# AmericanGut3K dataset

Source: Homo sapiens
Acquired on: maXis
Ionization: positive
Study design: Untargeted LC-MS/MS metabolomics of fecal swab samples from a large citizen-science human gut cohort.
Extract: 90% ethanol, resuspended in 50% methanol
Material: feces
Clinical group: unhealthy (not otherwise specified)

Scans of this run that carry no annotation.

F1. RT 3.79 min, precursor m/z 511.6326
m/e|rel_int
89.0599|561
124.0802|167
125.0954|108
133.0858|737
146.0941|230
155.0993|287
175.0944|117
177.1116|313
188.1028|253
199.1272|134
215.1269|1000
221.1409|237
479.2838|184
497.3025|207

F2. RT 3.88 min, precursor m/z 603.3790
m/e|rel_int
89.0611|108
133.0839|56
197.1187|115
215.1281|1000
216.1304|125
241.1365|43
259.1563|127
303.1797|121
347.2066|44
567.3434|163
585.3505|152
586.3543|68
587.3655|50
603.3813|212

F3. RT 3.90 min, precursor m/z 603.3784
m/e|rel_int
89.0608|210
133.0869|212
215.1280|1000
216.1269|101
221.1344|104
259.1568|332
260.1587|81
303.1766|212
347.2113|96
567.3311|281
585.3505|332
601.3303|81
601.6674|240
603.3796|210

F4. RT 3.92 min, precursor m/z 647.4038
m/e|rel_int
97.1000|41
133.0852|211
177.1117|51
189.1116|40
215.1281|1000
216.1314|238
218.1299|46
259.1554|137
303.1822|129
611.3604|73
612.3596|59
629.3713|125
644.0157|55
647.3992|264

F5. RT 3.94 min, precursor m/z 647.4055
m/e|rel_int
89.0601|298
133.0852|215
135.0788|119
135.1102|104
215.1281|1000
216.1309|210
242.1458|124
259.1547|350
474.1150|158
629.3663|176
631.3682|111
644.0360|158
645.3508|117
647.4077|298

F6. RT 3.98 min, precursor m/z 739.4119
m/e|rel_int
133.0854|31
166.0905|20
177.1126|25
215.1263|72
216.1422|20
551.3010|25
552.3071|31
584.3730|21
629.2039|21
639.4407|21
660.5416|20
735.4525|43
735.4977|23
739.4072|1000

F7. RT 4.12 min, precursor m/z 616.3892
m/e|rel_int
182.9660|416
229.1433|608
245.9376|1000
246.9181|833
247.9329|406
269.9353|516
287.9422|441
311.9526|520
413.9745|633
415.9745|562
455.9828|431
540.0065|669
558.0146|530
616.3829|851

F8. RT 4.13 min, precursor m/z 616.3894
m/e|rel_int
133.0873|557
225.9307|605
227.9233|514
229.1405|786
243.9422|529
245.9379|800
247.9342|886
290.9270|714
393.9720|681
413.9749|519
455.9911|590
540.0055|1000
558.0038|667
616.3936|786

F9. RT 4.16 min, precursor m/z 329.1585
m/e|rel_int
115.9585|58
153.0076|56
155.0182|53
175.0126|48
215.0303|73
223.0982|58
238.8259|61
240.9304|53
283.1515|203
284.2616|86
286.1447|71
309.1534|53
327.2054|61
329.1587|1000

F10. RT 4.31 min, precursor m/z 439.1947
m/e|rel_int
89.0580|90
144.0847|118
159.1177|123
162.1362|74
175.1140|88
176.1481|74
177.0207|82
190.9698|93
245.1533|96
258.8687|90
318.8611|77
319.1535|249
379.1855|230
439.1977|1000

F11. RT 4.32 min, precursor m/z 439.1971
m/e|rel_int
101.0675|55
119.0900|87
175.0961|64
265.0828|59
295.1322|59
306.9701|59
320.1566|87
349.1850|59
379.1732|114
403.0695|55
413.1861|70
437.1812|81
437.2286|57
439.1936|1000

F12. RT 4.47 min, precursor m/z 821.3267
m/e|rel_int
95.0488|99
133.0824|93
253.1453|96
459.9124|87
489.2094|87
512.9874|90
547.3503|195
611.2873|122
716.2419|119
777.9905|96
783.6427|128
807.0910|105
819.4008|90
821.3259|1000

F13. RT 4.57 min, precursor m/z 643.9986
m/e|rel_int
89.0589|169
133.0888|336
147.1102|149
221.1447|119
269.7920|105
289.1169|105
295.8514|136
304.1676|108
329.7154|108
598.8876|108
622.0254|129
629.5889|122
640.9982|125
644.0028|1000

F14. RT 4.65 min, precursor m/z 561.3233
m/e|rel_int
83.0351|123
89.0575|250
107.0732|136
117.0898|136
133.0870|173
159.0872|123
221.1176|182
329.2276|264
344.1743|136
450.9963|132
499.9191|127
541.4053|177
547.6296|127
561.3189|1000

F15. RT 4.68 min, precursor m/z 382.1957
m/e|rel_int
79.0524|284
81.0680|231
121.0984|284
140.1136|239
161.1366|246
202.1298|239
261.1372|328
321.1667|1000
341.0161|306
359.0238|276
361.0354|261
363.2871|239
370.0066|261
382.1914|903

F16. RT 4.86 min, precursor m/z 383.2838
m/e|rel_int
171.1378|1000
172.1425|169
365.2527|115
366.2550|24
381.1892|38

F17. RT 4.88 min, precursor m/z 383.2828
m/e|rel_int
89.0582|31
133.0862|22
171.1381|1000
172.1419|99
173.1430|21
365.2546|214
366.2643|47

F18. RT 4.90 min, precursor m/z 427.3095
m/e|rel_int
171.1379|1000
172.1399|65
409.2792|155
410.2816|53

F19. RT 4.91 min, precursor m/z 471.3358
m/e|rel_int
89.0603|25
133.0854|40
171.1379|1000
172.1415|115
453.3051|186
454.3100|53
471.3346|42

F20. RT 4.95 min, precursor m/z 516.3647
m/e|rel_int
89.0592|47
133.0859|45
171.1378|1000
172.1414|110
177.1125|26
497.3313|208
498.3344|51
514.3593|254

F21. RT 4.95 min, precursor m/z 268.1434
m/e|rel_int
145.0117|51
152.0594|61
161.0654|61
171.1384|388
174.0701|69
176.0735|61
181.0388|88
183.0816|92
189.0468|84
207.0500|63
233.0703|78
251.0769|159
252.0807|96
268.1424|1000

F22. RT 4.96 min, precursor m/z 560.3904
m/e|rel_int
89.0600|54
133.0858|67
171.1379|1000
172.1412|128
177.1107|23
303.2158|20
541.3584|215
542.3627|70
558.3854|404
560.3936|28

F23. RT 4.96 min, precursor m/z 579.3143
m/e|rel_int
145.0512|23
197.2267|22
213.0712|23
223.2073|22
312.1624|23
362.2374|29
401.2887|44
476.3090|23
483.2991|41
549.7722|26
574.3663|23
576.3247|47
577.3190|213
579.3143|1000

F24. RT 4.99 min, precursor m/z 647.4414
m/e|rel_int
89.0600|65
133.0856|74
171.1378|1000
172.1406|108
177.1131|26
507.2769|26
629.4108|152
630.4161|49
647.4399|256

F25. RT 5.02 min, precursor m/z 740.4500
m/e|rel_int
171.1387|25
172.1403|22
595.3312|23
740.4490|1000

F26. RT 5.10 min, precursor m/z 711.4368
m/e|rel_int
81.0341|98
391.1449|98
411.2481|592
412.2540|178
413.2666|1000
414.2662|419
429.2629|134
435.2204|96
533.3220|111
596.5221|98
613.4329|96
615.3715|96
707.2783|103
709.3904|140

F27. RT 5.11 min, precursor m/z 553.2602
m/e|rel_int
118.0768|86
131.0852|107
173.1336|81
210.1235|64
231.1732|117
233.1494|80
313.1816|95
373.2004|164
433.2178|123
493.2411|316
494.2423|67
495.2095|93
495.2456|99
553.2666|1000

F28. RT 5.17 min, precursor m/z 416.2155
m/e|rel_int
107.0868|24
119.0854|1000
120.0894|123
129.0545|40
133.0644|24
135.0799|154
136.0829|33
281.1347|23

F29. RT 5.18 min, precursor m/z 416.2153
m/e|rel_int
91.0541|28
107.0842|27
119.0851|1000
120.0870|111
129.0551|32
135.0798|152
281.1430|26
416.2184|26

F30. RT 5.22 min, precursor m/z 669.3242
m/e|rel_int
89.0639|61
111.0774|81
133.0836|75
143.0910|56
173.0957|56
317.1331|61
355.1566|74
357.1468|1000
358.1483|163
359.1444|161
417.1759|61
453.7413|56
491.0196|79
562.6566|58

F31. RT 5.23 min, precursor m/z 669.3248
m/e|rel_int
105.0705|79
150.1167|117
177.1100|79
330.1985|67
355.1140|73
357.1466|1000
358.1456|152
359.1455|121
500.2045|71
527.0078|67
547.3625|69
571.3428|71
647.3058|75
666.3906|73

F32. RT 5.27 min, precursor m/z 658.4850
m/e|rel_int
99.0809|99
117.0922|1000
118.0927|138
133.1040|110
172.1190|85
175.1324|439
233.1759|391
291.2150|163
335.1709|85
343.1176|117
349.1738|92
349.2550|126
367.2759|103
655.3044|106

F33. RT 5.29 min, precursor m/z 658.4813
m/e|rel_int
101.0991|184
115.0780|178
117.0901|760
175.1314|1000
185.1566|237
233.1719|161
291.2170|217
349.2577|161
357.1620|161
407.3065|114
535.2898|117
643.4245|120
656.3480|106
656.4332|125

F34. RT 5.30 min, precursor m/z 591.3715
m/e|rel_int
118.0804|98
188.1062|82
257.1637|76
259.1422|76
278.0753|92
297.0931|84
445.2642|73
520.9792|103
535.2482|111
558.3815|101
583.3643|101
588.2777|82
589.3612|389
591.3720|1000

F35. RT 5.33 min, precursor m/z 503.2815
m/e|rel_int
171.1194|39
189.1605|36
240.9806|43
247.1672|108
261.1845|35
399.2339|49
427.2345|58
457.2848|104
458.2821|45
465.3120|35
483.0555|37
487.2515|46
501.3039|119
503.2831|1000

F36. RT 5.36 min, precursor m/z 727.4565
m/e|rel_int
323.2600|71
357.2721|75
358.2765|57
411.3354|54
413.2561|35
415.2816|1000
416.2859|373
417.2831|72
433.2934|161
434.2950|93
488.2580|37
721.3174|38
724.3326|48
725.3348|68

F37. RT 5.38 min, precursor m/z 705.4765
m/e|rel_int
173.1303|40
207.1411|54
215.1797|55
221.1519|54
235.1703|40
337.2544|73
339.2708|98
340.2739|39
355.2625|96
356.2717|60
357.2787|1000
358.2805|231
373.2747|193
375.2833|140

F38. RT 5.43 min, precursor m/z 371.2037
m/e|rel_int
92.0615|52
99.1145|51
133.1008|43
195.1015|43
227.2025|49
268.2659|54
299.0660|51
301.3111|45
328.2057|65
329.1909|51
346.1413|48
355.2660|86
364.2285|48
371.2029|1000

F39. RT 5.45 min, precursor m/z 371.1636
m/e|rel_int
91.0548|55
98.9773|71
120.0806|84
169.0275|58
173.1011|79
213.0498|68
268.9680|55
269.9385|92
283.2090|71
305.2041|87
328.2069|150
349.0167|92
355.3094|79
371.1681|1000

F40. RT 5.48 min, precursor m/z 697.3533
m/e|rel_int
87.0417|103
217.1505|100
269.2154|143
357.1458|155
371.1628|1000
372.1627|364
373.1136|106
373.1589|100
385.1645|92
559.3057|100
629.8127|103
683.4502|115
695.3240|103
695.4111|109

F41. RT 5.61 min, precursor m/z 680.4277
m/e|rel_int
507.2780|33
677.4725|17
680.4286|1000

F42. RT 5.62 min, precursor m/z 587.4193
m/e|rel_int
89.0595|42
133.0859|52
177.1116|26
199.1695|1000
200.1727|119
569.3900|147
570.3938|49
587.4181|132

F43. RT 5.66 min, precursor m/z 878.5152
m/e|rel_int
89.0601|27
177.1664|27
205.1000|28
209.1497|32
396.2737|27
758.8143|28
763.5163|51
777.5869|35
781.5298|1000
782.5337|490
783.5347|177
803.5768|75
861.5073|31
875.4721|29

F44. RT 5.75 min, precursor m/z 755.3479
m/e|rel_int
133.0855|134
313.2169|200
456.2403|208
491.2013|137
575.2985|147
582.3016|126
635.3043|224
671.4955|171
693.3389|166
695.3224|305
751.3945|342
752.3890|534
753.3694|792
755.3508|1000

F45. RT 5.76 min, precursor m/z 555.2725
m/e|rel_int
159.1177|114
177.1105|90
177.1325|92
213.2175|86
261.2111|180
287.1826|92
473.3359|253
495.2581|217
496.2625|112
509.8496|116
512.3235|281
512.8275|262
525.6615|99
555.2798|1000

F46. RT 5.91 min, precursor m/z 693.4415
m/e|rel_int
89.0570|68
133.0864|80
163.1483|77
323.2174|77
573.3242|53
575.3122|54
635.3594|82
637.3262|105
644.4031|53
644.8932|85
689.4538|96
690.4500|101
691.4720|80
693.4364|1000

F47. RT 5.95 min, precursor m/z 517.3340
m/e|rel_int
89.0583|124
119.0865|80
147.1254|80
164.0887|80
177.1098|73
188.1033|94
203.1823|111
457.8128|76
468.3024|522
468.8008|306
469.3034|147
472.1876|77
515.3176|110
517.3405|1000

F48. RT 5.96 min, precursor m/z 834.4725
m/e|rel_int
145.1042|43
183.1202|46
185.1345|81
279.2119|42
351.2401|39
399.2512|69
733.5444|54
737.5034|1000
738.5036|355
739.5054|84
759.3741|61
759.5505|40
779.3766|50
830.9933|44

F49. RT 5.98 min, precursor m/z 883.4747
m/e|rel_int
89.0620|101
133.0848|46
660.4114|54
763.5097|50
764.5231|53
781.5217|84
782.5264|323
783.5430|139
803.5718|196
804.5712|70
879.5222|57
880.5233|39
881.4143|93
883.4650|1000

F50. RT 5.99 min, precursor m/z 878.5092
m/e|rel_int
134.0701|43
171.1400|36
287.1906|41
464.2757|46
519.2593|36
522.2874|45
707.9014|44
760.5609|43
781.4504|45
781.5269|1000
782.5297|508
783.5411|127
803.5675|38
875.4643|44

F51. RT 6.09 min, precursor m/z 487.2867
m/e|rel_int
77.0386|46
83.0825|35
89.0492|36
121.0680|38
133.0841|88
190.0977|39
199.1715|38
212.2113|40
247.1718|79
249.1783|51
346.6948|38
438.2860|48
485.3108|35
487.2861|1000

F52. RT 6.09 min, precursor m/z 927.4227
m/e|rel_int
305.2247|182
365.2583|142
567.2890|103
687.3250|136
747.3630|186
808.3748|107
848.6329|92
849.6298|99
865.4192|110
867.4016|169
868.4316|110
925.4499|523
925.5544|134
927.4271|1000

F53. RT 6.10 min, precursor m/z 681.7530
m/e|rel_int
89.0610|605
121.0648|266
124.0808|251
133.0862|1000
144.0769|255
166.0899|352
177.1120|767
221.1384|244
232.1295|237
247.2060|403
674.4298|295
674.7479|301
680.1027|417
681.7517|982

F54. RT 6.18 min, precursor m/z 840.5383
m/e|rel_int
227.1992|22
228.2041|17
639.3578|24
836.5897|17
837.5044|55
838.0046|54
838.5099|42
839.0060|17
840.5383|1000

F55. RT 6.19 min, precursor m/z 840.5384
m/e|rel_int
227.2012|35
228.2053|18
639.3553|18
836.5844|20
837.5031|25
838.0023|28
838.5044|16
840.5380|1000

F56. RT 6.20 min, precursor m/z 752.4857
m/e|rel_int
89.0599|14
133.0863|15
227.2010|18
551.3035|32
749.4509|51
749.9529|52
750.4528|30
752.4860|1000

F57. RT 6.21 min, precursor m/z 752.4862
m/e|rel_int
227.2010|16
228.2029|15
551.3041|23
749.4506|22
749.9478|17
752.4855|1000

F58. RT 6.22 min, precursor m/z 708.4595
m/e|rel_int
507.2778|26
705.9236|13
708.4593|1000

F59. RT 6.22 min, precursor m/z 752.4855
m/e|rel_int
227.2014|17
551.3035|26
749.4554|13
749.9504|15
752.4861|1000

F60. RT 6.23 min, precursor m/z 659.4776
m/e|rel_int
89.0598|61
133.0856|71
177.1119|33
227.2008|1000
228.2046|171
463.2518|23
641.4472|106
642.4500|44
659.4776|177

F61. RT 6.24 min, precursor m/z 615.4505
m/e|rel_int
89.0595|48
133.0860|65
177.1114|33
227.2007|1000
228.2044|155
597.4208|200
598.4249|60
615.4512|206

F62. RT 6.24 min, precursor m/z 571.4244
m/e|rel_int
89.0599|42
133.0858|47
177.1125|25
227.2005|1000
228.2040|153
553.3946|167
554.3982|50
571.4246|108

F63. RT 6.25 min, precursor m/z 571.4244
m/e|rel_int
89.0597|37
133.0857|41
177.1121|23
227.2007|1000
228.2042|150
553.3951|169
554.3973|51
571.4241|106

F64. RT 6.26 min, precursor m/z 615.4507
m/e|rel_int
89.0597|39
133.0858|50
177.1114|23
227.2006|1000
228.2039|133
597.4210|123
598.4249|36
615.4516|122

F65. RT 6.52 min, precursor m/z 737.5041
m/e|rel_int
89.0592|74
133.0876|41
221.1382|60
325.2763|72
617.3314|59
618.3654|43
675.3785|47
677.3396|101
678.3574|49
733.4688|40
734.4778|66
734.5495|50
735.3916|357
737.5065|1000

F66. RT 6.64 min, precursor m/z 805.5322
m/e|rel_int
89.0616|41
95.0854|23
242.2889|26
247.2026|37
308.2675|25
309.2657|39
325.2831|38
509.3269|25
629.3745|26
729.4125|28
801.5855|32
802.5823|27
803.4750|32
805.5321|1000

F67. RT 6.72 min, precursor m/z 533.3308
m/e|rel_int
177.1060|44
227.2003|193
254.1504|35
255.2305|398
256.2357|101
337.7324|33
359.2406|28
522.3394|50
522.8387|52
530.3097|53
530.8539|59
531.3029|77
531.3832|271
533.3307|1000

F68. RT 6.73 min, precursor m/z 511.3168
m/e|rel_int
89.0579|30
133.0836|62
177.1113|20
227.2012|355
228.2024|35
255.2314|518
256.2339|109
493.3394|21
500.3247|21
500.8297|29
508.3055|40
509.3090|47
509.3418|51
511.3179|1000

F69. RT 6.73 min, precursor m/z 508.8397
m/e|rel_int
87.0443|66
89.0612|134
133.0846|121
221.1375|40
227.2008|632
228.2044|149
255.2322|1000
256.2341|78
337.2343|56
447.2749|71
500.3301|96
506.3183|64
507.2968|147
508.8463|64

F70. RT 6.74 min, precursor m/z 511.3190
m/e|rel_int
89.0606|51
133.0862|48
177.1090|22
188.1045|15
227.2004|547
228.2049|117
232.1310|19
255.2318|382
256.2360|38
465.3367|31
500.3245|19
500.8287|29
509.3072|31
511.3191|1000

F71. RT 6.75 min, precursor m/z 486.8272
m/e|rel_int
81.0711|27
89.0585|87
133.0854|107
144.0750|32
177.1110|48
210.1163|28
211.2058|69
221.1382|58
255.2322|1000
256.2331|178
413.2573|36
478.3120|73
485.2723|205
486.8239|41

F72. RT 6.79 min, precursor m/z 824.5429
m/e|rel_int
255.2295|18
256.2357|17
595.3262|19
820.5886|14
824.5437|1000

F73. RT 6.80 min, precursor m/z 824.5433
m/e|rel_int
255.2325|21
256.2351|24
595.3283|19
820.5839|16
824.5432|1000

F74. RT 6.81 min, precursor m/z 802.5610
m/e|rel_int
89.0602|50
133.0862|73
177.1132|40
221.1390|21
255.2320|1000
256.2352|158
265.1640|26
387.3137|30
802.5628|86

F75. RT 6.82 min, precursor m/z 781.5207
m/e|rel_int
779.5135|1000
781.5204|110

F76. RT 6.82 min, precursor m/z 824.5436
m/e|rel_int
255.2311|33
256.2384|17
595.3292|24
820.5947|25
824.5456|1000

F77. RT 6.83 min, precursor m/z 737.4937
m/e|rel_int
735.4874|1000
737.4946|112

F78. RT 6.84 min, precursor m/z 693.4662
m/e|rel_int
691.4614|1000
693.4667|100

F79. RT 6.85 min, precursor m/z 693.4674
m/e|rel_int
691.4612|1000
693.4674|108

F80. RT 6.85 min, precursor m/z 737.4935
m/e|rel_int
735.4872|1000
737.4933|103

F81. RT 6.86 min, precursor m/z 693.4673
m/e|rel_int
691.4608|1000
693.4685|102

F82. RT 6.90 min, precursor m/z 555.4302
m/e|rel_int
89.0599|32
133.0863|22
255.2321|1000
256.2359|166
537.3997|172
538.4037|53
555.4274|71

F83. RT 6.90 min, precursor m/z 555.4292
m/e|rel_int
89.0600|24
133.0856|29
255.2321|1000
256.2353|177
257.2385|23
537.4007|230
538.4034|74
555.4300|93

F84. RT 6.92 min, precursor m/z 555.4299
m/e|rel_int
89.0590|30
133.0854|32
255.2320|1000
256.2352|197
537.3987|144
538.4009|42
555.4332|55

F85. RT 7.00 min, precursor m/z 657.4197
m/e|rel_int
132.0718|29
161.1298|31
177.1176|49
199.1314|44
215.1280|56
227.1983|69
339.2541|34
341.1949|31
403.1932|35
503.2770|101
519.2800|114
528.8512|30
636.4421|31
657.4178|1000

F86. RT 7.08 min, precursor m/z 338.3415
m/e|rel_int
95.0859|69
135.1219|77
139.1106|125
142.1219|98
156.1401|133
170.1491|72
177.1630|66
185.1919|77
198.1843|66
226.2052|90
269.2738|69
280.2368|82
282.2673|61
338.3449|1000

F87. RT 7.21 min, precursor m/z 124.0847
m/e|rel_int
83.0618|45
107.0585|44
124.0867|1000

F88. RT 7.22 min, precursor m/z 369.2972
m/e|rel_int
109.1003|88
111.1064|128
133.1034|91
143.0680|103
182.8604|141
208.9328|97
292.3434|109
309.2769|69
327.1143|106
353.3636|50
365.3672|75
367.0407|125
367.2586|59
369.2942|1000

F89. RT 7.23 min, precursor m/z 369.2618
m/e|rel_int
93.0688|104
109.1027|91
119.0897|79
264.0981|120
274.1198|104
285.0089|79
308.2950|183
310.3154|79
327.2040|91
328.2634|116
349.3167|104
367.2802|83
367.3300|207
369.2611|1000

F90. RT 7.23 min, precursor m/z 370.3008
m/e|rel_int
89.0576|337
133.1010|386
179.1660|410
185.9820|241
233.2216|253
240.1766|205
248.0933|313
257.1281|193
265.0130|422
313.2530|265
368.2220|277
368.4227|193
370.3051|1000

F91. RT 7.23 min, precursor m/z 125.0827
m/e|rel_int
84.0410|161
107.0573|154
125.0856|1000
